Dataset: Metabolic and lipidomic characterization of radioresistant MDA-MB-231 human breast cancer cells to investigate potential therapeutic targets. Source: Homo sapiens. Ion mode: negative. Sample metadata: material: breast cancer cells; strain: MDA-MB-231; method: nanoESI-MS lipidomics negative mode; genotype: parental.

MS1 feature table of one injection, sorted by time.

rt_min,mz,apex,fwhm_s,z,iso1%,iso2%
1.35,591.7,2.3e3,1,-,-,-
1.35,766.4,2.3e3,4,-,-,-
1.35,718.6,5.6e3,6,-,-,-
1.35,1064.4,2.9e3,15,-,-,-
1.35,549.3,2.8e3,17,-,-,-
1.35,722.4,2.7e3,10,-,-,-
1.35,890.6,2.2e3,1,1,65,-
1.35,612.2,5.1e3,8,-,-,-
1.36,595.9,4.0e3,1,-,-,-
1.36,806.5,3.6e3,10,-,-,-
1.36,810.4,3.4e3,1,1,62,-
1.36,845.4,2.3e3,4,-,-,-
1.36,561.3,5.2e3,2,-,-,-
1.36,578.3,5.1e3,4,-,-,-
1.36,558.7,4.6e3,6,-,-,-
1.36,836.5,4.2e3,9,-,-,-
1.36,552.3,3.5e3,7,-,-,-
1.36,618.1,3.4e3,6,-,-,-
1.36,540.0,3.1e3,13,-,-,-
1.36,864.4,2.5e3,3,-,-,-
1.36,719.7,2.6e3,3,1,65,-
1.36,510.6,2.6e3,3,-,-,-
1.36,838.5,2.4e3,4,-,-,-
1.36,1064.9,2.4e3,3,-,-,-
1.36,509.4,3.9e3,2,-,-,-
1.36,587.7,3.9e3,3,-,-,-
1.36,567.9,3.9e3,1,-,-,-
1.36,575.8,2.9e3,2,-,-,-
1.36,889.8,2.9e3,2,-,-,-
1.36,1040.7,2.8e3,6,1,78,-
1.36,648.1,2.2e3,2,-,-,-
1.36,583.8,5.4e3,9,-,-,-
1.36,863.6,5.0e3,4,1,62,-
1.36,618.2,4.0e3,1,-,-,-
1.36,533.1,2.5e3,7,-,-,-
1.36,1014.6,2.4e3,12,-,-,-
1.36,773.6,2.4e3,14,1,71,-
1.37,789.3,5.4e3,10,-,-,-
1.37,592.2,5.4e3,6,-,-,-
1.37,539.1,5.1e3,5,-,-,-
